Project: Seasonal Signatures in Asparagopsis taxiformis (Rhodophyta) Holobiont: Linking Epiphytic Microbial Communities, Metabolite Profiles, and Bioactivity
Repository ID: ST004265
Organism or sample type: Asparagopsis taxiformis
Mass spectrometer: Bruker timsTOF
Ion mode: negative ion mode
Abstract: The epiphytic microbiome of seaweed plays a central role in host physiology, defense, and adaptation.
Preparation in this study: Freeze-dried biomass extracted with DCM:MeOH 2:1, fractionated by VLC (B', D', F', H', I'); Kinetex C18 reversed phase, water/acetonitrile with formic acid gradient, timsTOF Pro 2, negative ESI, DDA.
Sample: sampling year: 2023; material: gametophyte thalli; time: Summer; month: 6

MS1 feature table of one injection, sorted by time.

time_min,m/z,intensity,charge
1.32,256.8911,2.9e3,-
1.37,116.9508,1.8e3,-
1.37,200.8735,1.3e3,-
1.41,312.8232,1.2e3,-
1.43,190.9189,2.1e3,-
1.43,348.7369,1.5e3,-
1.43,309.8242,1.3e3,-
1.46,298.9018,1.8e3,-
1.53,255.2334,1.3e3,-
1.55,366.7929,1.5e3,-
1.72,448.6404,2.1e3,-
1.86,332.8176,1.1e3,-
1.95,309.8233,1.1e3,-
1.98,200.8732,1.3e3,-
2.00,531.6300,3.1e3,-
2.06,172.8433,1.3e3,-
2.13,404.7251,2.7e3,-
2.20,388.8347,1.2e3,-
2.37,255.2334,1.5e3,-
2.45,173.0135,1.2e3,-
2.48,254.8180,1.4e3,-
2.56,446.6410,3.0e3,-
2.56,172.8432,1.3e3,-
2.60,332.8175,1.5e3,-
2.69,426.6942,2.5e3,-
2.74,292.7739,1.2e3,-
2.76,166.8978,2.9e3,-
2.78,255.2334,1.6e3,-
2.97,172.8433,1.4e3,-
3.16,332.8180,1.4e3,-
3.37,428.8277,2.0e3,-
3.42,361.8671,1.1e3,-
3.44,252.8935,1.4e3,-
3.45,285.8793,1.5e3,-
3.45,391.8441,1.3e3,-
3.47,291.8962,1.3e3,-
3.50,406.7789,1.6e3,-
3.50,346.8466,1.4e3,-
3.52,388.8354,2.5e3,-
3.52,322.8633,2.2e3,-
3.56,264.9261,2.2e3,-
3.57,404.7809,1.5e3,-
3.62,428.8277,2.0e3,-
3.64,494.7995,1.8e3,-
3.66,116.9508,2.7e3,-
3.66,358.8590,2.0e3,-
3.68,305.8759,1.9e3,-
3.71,235.9057,3.2e3,-
3.76,361.8670,2.0e3,-
3.78,338.8613,1.8e3,-
3.80,255.9020,1.8e3,-
3.80,370.8903,1.5e3,-
3.81,391.8438,1.2e3,-
3.81,452.8128,1.1e3,-
3.83,411.8403,1.5e3,-
3.86,341.8700,2.1e3,-
3.92,262.9080,2.3e3,-
3.97,198.9541,1.6e3,-
4.00,304.9189,1.5e3,-
4.00,204.9712,1.4e3,-
4.04,434.8446,2.9e3,-
4.05,144.9757,2.2e3,-
4.09,244.9062,1.4e3,-
4.14,306.8981,2.3e3,-
4.14,364.8742,1.5e3,-
4.14,450.8189,1.4e3,-
4.16,156.9434,2.9e3,-
4.17,291.8966,1.9e3,-
4.17,380.7634,1.5e3,-
4.17,305.8773,1.3e3,-
4.24,308.8847,2.4e3,-
4.24,346.8472,1.9e3,-
4.24,378.7655,1.7e3,-
4.28,270.9433,1.2e3,-
4.28,338.8612,1.0e3,-
4.29,420.1882,3.0e3,-
4.40,270.9427,1.3e3,-
4.46,255.2336,1.2e3,-
4.46,174.9928,1.2e3,-
4.48,344.8788,1.5e3,-
4.48,428.8272,1.4e3,-
4.50,416.8431,1.3e3,-
4.55,180.8274,1.7e3,-
4.55,287.9883,1.7e3,-
4.55,114.0199,1.5e3,-
4.57,500.8161,2.4e3,-
4.62,184.8233,1.3e3,-
4.77,100.9859,2.9e3,-
4.77,246.9288,1.2e3,-
4.79,344.8783,1.4e3,-
4.84,506.8332,1.4e3,-
4.86,204.9711,1.3e3,-
4.88,350.8710,2.1e3,-
4.89,315.0994,2.0e3,-
4.89,416.8426,1.3e3,-
4.93,156.0671,3.0e3,-
4.94,194.9061,1.5e3,-
5.02,166.9576,1.5e3,-
5.05,179.1080,1.4e3,-
5.07,402.8345,2.0e3,-
5.07,299.0449,1.8e3,-
5.11,464.6306,2.3e3,-
5.11,456.6356,2.0e3,-
5.12,424.7530,2.1e3,-
5.14,254.7499,1.6e3,-
5.16,248.7566,1.5e3,-
5.23,349.2026,2.9e3,-
5.23,241.0755,2.0e3,-
5.23,144.9650,1.6e3,-
5.25,240.0794,3.2e3,-
5.27,301.0523,1.7e3,-
5.29,221.0676,3.0e3,-
5.29,458.6735,2.8e3,-
5.29,182.9890,1.5e3,-
5.30,456.6758,1.7e3,-
5.30,460.6713,1.7e3,-
5.36,450.6425,2.8e3,-
5.38,261.0601,3.0e3,-
5.38,315.1355,2.1e3,-
5.40,166.9576,1.5e3,-
5.42,546.1127,2.6e3,-
5.42,504.6618,2.6e3,-
5.42,480.1748,2.5e3,-
5.42,498.1263,2.1e3,-
5.42,500.1246,2.0e3,-
5.44,506.6603,2.5e3,-
5.44,127.0036,1.7e3,-
5.48,461.1154,2.5e3,-
5.48,351.2182,2.1e3,-
5.50,343.2497,1.8e3,-
5.52,164.0722,2.2e3,-
5.54,490.5967,3.1e3,-
5.54,309.1716,2.9e3,-
5.54,496.5904,2.9e3,-
5.54,277.1815,2.2e3,-
5.56,333.2078,3.1e3,-
5.56,502.6832,1.7e3,-
5.58,500.6843,3.0e3,-
5.58,498.6864,2.2e3,-
5.58,642.5078,1.6e3,-
5.66,496.6312,1.7e3,-
5.66,116.9507,1.5e3,-
5.66,375.1031,1.2e3,-
5.70,170.8454,1.3e3,-
5.72,442.6426,2.7e3,-
5.72,446.6387,2.6e3,-
5.72,174.8412,1.4e3,-
5.76,456.6587,2.0e3,-
5.78,506.8331,1.6e3,-
5.80,249.1167,1.9e3,-
5.80,117.9290,1.3e3,-
5.85,310.8783,2.1e3,-
5.90,576.5974,3.0e3,-
5.90,582.5916,2.9e3,-
5.90,306.8981,1.4e3,-
5.90,174.8411,1.2e3,-
5.97,315.1970,2.2e3,-
5.99,165.1288,2.2e3,-
5.99,500.8157,1.6e3,-
6.02,184.9686,1.3e3,-
6.02,626.5819,1.3e3,-
6.04,393.2320,2.5e3,-
6.04,249.1173,2.3e3,-
6.04,447.1342,2.2e3,-
6.06,440.8611,2.6e3,-
6.06,182.9890,1.6e3,-
6.06,416.8427,1.5e3,-
6.06,270.9428,1.3e3,-
6.07,140.9784,2.8e3,-
6.07,333.2076,1.6e3,-
6.09,166.9576,1.9e3,-
6.11,600.5466,3.0e3,-
6.11,606.5402,2.8e3,-
6.11,311.2236,2.2e3,-
6.11,277.1451,1.7e3,-
6.11,308.1870,1.1e3,-
6.12,209.1548,2.7e3,-
6.14,541.7381,3.2e3,-
6.18,265.1812,1.9e3,-
6.18,228.8135,1.9e3,-
6.21,570.5062,2.8e3,-
6.21,574.5013,2.0e3,-
6.21,320.7415,1.7e3,-
6.23,441.2497,1.5e3,-
6.25,363.2181,2.1e3,-
6.25,331.1923,2.0e3,-
6.26,162.9604,2.5e3,-
6.26,204.9710,1.4e3,-
6.32,526.5469,2.2e3,-
6.32,117.9288,1.6e3,-
6.34,223.0286,2.8e3,-
6.34,520.5526,2.2e3,-
6.36,230.8115,2.1e3,-
6.36,333.2071,1.5e3,-
6.41,315.2543,2.4e3,-
6.41,416.8425,1.5e3,-
6.42,241.2177,1.4e3,-
6.44,244.9063,2.2e3,-
6.44,549.5613,2.0e3,-
6.46,658.5225,3.0e3,-
6.46,654.5257,2.6e3,-
6.46,184.8231,1.7e3,-
6.46,214.8352,1.6e3,-
6.48,267.1970,3.1e3,-
6.48,182.8253,3.0e3,-
6.48,276.7997,2.8e3,-
6.48,312.8233,1.2e3,-
6.49,742.4883,2.6e3,-
6.51,746.4843,2.8e3,-
6.53,180.8274,2.1e3,-
6.53,293.2124,1.4e3,-
6.56,204.9136,2.9e3,-
6.58,185.1550,1.9e3,-
6.60,337.2389,1.3e3,-
6.63,465.0924,2.7e3,-
6.63,467.0909,2.6e3,-
6.66,115.0402,2.8e3,-
6.66,371.0730,2.8e3,-
6.66,279.1964,1.4e3,-
6.68,305.1407,2.3e3,-
6.73,760.4134,2.9e3,-
6.75,180.8274,1.8e3,-
6.76,295.2283,2.0e3,-
6.76,394.8522,1.6e3,-
6.78,184.8233,1.4e3,-
6.86,323.2239,3.1e3,-
6.86,644.8956,2.6e3,-
6.86,471.1418,1.9e3,-
6.88,365.1757,2.4e3,-
6.90,457.1260,2.0e3,-
6.90,327.1811,1.5e3,-
6.93,457.7417,1.3e3,-
6.96,481.2578,1.9e3,-
6.98,227.2018,1.0e3,-
7.00,639.2414,1.8e3,-
7.00,515.7832,1.4e3,-
7.02,599.2502,3.1e3,-
7.02,274.1818,2.0e3,-
7.06,483.2728,3.1e3,-
7.10,661.3814,1.7e3,-
7.14,471.1417,2.3e3,-
7.14,144.9649,1.5e3,-
7.15,467.1067,1.7e3,-
7.23,435.2758,2.5e3,-
7.23,459.2756,1.7e3,-
7.35,372.9435,2.2e3,-
7.35,463.2913,2.0e3,-
7.35,707.3323,1.8e3,-
7.36,114.9262,2.2e3,-
7.36,379.1929,2.1e3,-
7.38,679.3376,2.9e3,-
7.38,228.8133,1.3e3,-
7.42,283.2284,1.3e3,-
7.45,331.2287,2.4e3,-
7.49,559.2894,1.4e3,-
7.51,437.2913,2.8e3,-
7.51,415.2856,1.9e3,-
7.53,457.7416,2.9e3,-
7.53,253.2181,1.6e3,-
7.55,549.3283,2.5e3,-
7.55,351.2547,2.0e3,-
7.60,267.2337,1.2e3,-
7.64,399.1520,1.4e3,-
7.64,419.1519,1.4e3,-
7.66,433.2969,2.6e3,-
7.68,417.2113,2.3e3,-
7.69,321.2445,3.0e3,-
7.71,543.8144,1.7e3,-
7.75,599.3447,2.2e3,-
7.75,539.3228,2.2e3,-
7.79,367.2862,2.8e3,-
7.79,289.0101,2.7e3,-
7.79,471.7573,1.9e3,-
7.83,263.1657,2.5e3,-
7.83,425.1570,1.5e3,-
7.85,447.1381,2.8e3,-
7.85,811.4344,1.7e3,-
7.86,333.2444,2.5e3,-
7.90,394.3333,2.5e3,-
7.92,144.9650,1.5e3,-
7.94,419.2804,2.6e3,-
7.94,887.4821,2.6e3,-
8.02,571.2506,2.7e3,-
8.07,367.1630,1.2e3,-
8.11,443.3025,1.5e3,-
8.13,485.7729,2.2e3,-
8.13,667.2716,1.7e3,-
8.15,863.4646,2.7e3,-
8.15,449.2230,2.6e3,-
8.15,803.4432,2.4e3,-
8.15,265.2180,1.8e3,-
8.16,687.3964,2.9e3,-
8.16,903.5132,2.2e3,-
8.16,637.3368,2.1e3,-
8.16,429.2479,1.7e3,-
8.16,144.9650,1.5e3,-
8.24,493.2995,2.1e3,-
8.26,188.9056,1.3e3,-
8.28,559.4220,2.2e3,-
8.28,221.1552,1.5e3,-
8.28,499.7882,1.5e3,-
8.32,673.3815,1.6e3,-
8.36,857.5283,2.2e3,-
8.38,433.3333,1.8e3,-
8.40,443.1420,2.6e3,-
8.48,507.3158,2.3e3,-
8.58,535.1779,1.5e3,-
8.60,509.3310,3.0e3,-
8.60,343.2680,2.1e3,-
8.60,585.8618,1.5e3,-
8.64,221.1552,1.0e3,-
8.66,871.5405,2.2e3,1
8.69,615.3740,2.4e3,-
8.69,661.3825,1.8e3,-
8.69,271.2283,1.4e3,-
8.71,513.8042,2.0e3,-
8.71,365.2185,1.3e3,-
8.73,397.2754,1.6e3,-
8.75,665.3771,1.4e3,-
8.77,339.2343,1.4e3,-
8.82,451.3246,2.3e3,-
8.85,935.4180,2.3e3,-
8.85,642.5769,1.4e3,-
8.88,467.2326,3.0e3,-
8.91,937.4205,2.3e3,-
8.91,411.2557,1.5e3,-
8.94,351.3273,1.5e3,-
8.97,236.1059,1.7e3,-
9.00,857.5043,2.9e3,1
9.00,899.5225,1.9e3,-
9.00,527.8196,1.6e3,-
9.00,221.0672,1.4e3,-
9.00,425.1862,1.3e3,-
9.02,383.1752,1.5e3,-
9.05,495.3185,3.1e3,-
9.05,576.4310,2.9e3,-
9.05,470.2622,1.4e3,-
9.08,677.2729,2.7e3,-
9.08,411.1700,2.0e3,-
9.08,489.1901,1.9e3,-
9.08,271.2282,1.2e3,-
9.11,410.2676,2.1e3,-
9.11,923.3037,1.6e3,-
9.14,331.2886,3.1e3,-
9.20,689.5218,3.2e3,-
9.23,541.8355,2.2e3,-
9.23,423.0275,2.2e3,-
9.26,569.2259,3.2e3,-
9.26,487.1927,1.8e3,-
9.32,691.4286,3.1e3,-
9.32,476.2764,2.3e3,-
9.32,634.4778,2.1e3,-
9.32,589.3384,1.8e3,-
9.32,496.2826,1.8e3,-
9.32,682.3320,1.3e3,-
9.42,668.3183,2.5e3,-
9.42,871.5270,2.4e3,-
9.45,583.2418,3.0e3,-
9.45,221.1549,1.9e3,-
9.45,637.4334,1.7e3,-
9.48,630.4417,2.6e3,-
9.48,559.4395,2.0e3,-
9.48,588.4312,1.9e3,-
9.48,441.2637,1.5e3,-
9.48,118.9184,1.3e3,-
9.51,507.3887,2.4e3,-
9.54,555.8510,2.1e3,-
9.54,517.4259,1.7e3,-
9.60,282.2808,2.8e3,-
9.63,634.4735,2.9e3,-
9.66,134.8949,3.1e3,-
9.66,715.4567,2.4e3,-
9.66,614.4472,2.2e3,-
9.66,597.2574,1.4e3,-
9.69,428.3744,2.1e3,-
9.69,897.5378,2.0e3,-
9.69,382.3693,1.8e3,-
9.69,511.2612,1.3e3,-
9.69,598.3703,1.3e3,-
9.69,721.5017,1.3e3,-
9.73,328.2860,2.3e3,-
9.73,885.5569,1.7e3,-
9.73,236.1059,1.4e3,-
9.76,1003.3856,3.0e3,-
9.76,523.3943,2.7e3,-
9.76,839.5518,2.0e3,1
9.76,421.2826,1.3e3,-
9.76,1005.3851,1.2e3,-
9.79,553.3633,1.4e3,-
9.79,899.5716,1.1e3,-
9.82,843.5254,2.9e3,-
9.82,805.5137,1.6e3,-
9.82,883.5246,1.4e3,-
9.85,299.0445,1.4e3,-
9.88,587.4365,2.4e3,-
9.88,569.8664,2.2e3,-
9.88,537.3096,1.6e3,-
9.88,491.3225,1.5e3,-
9.91,475.3225,1.8e3,-
9.94,612.2728,3.0e3,-
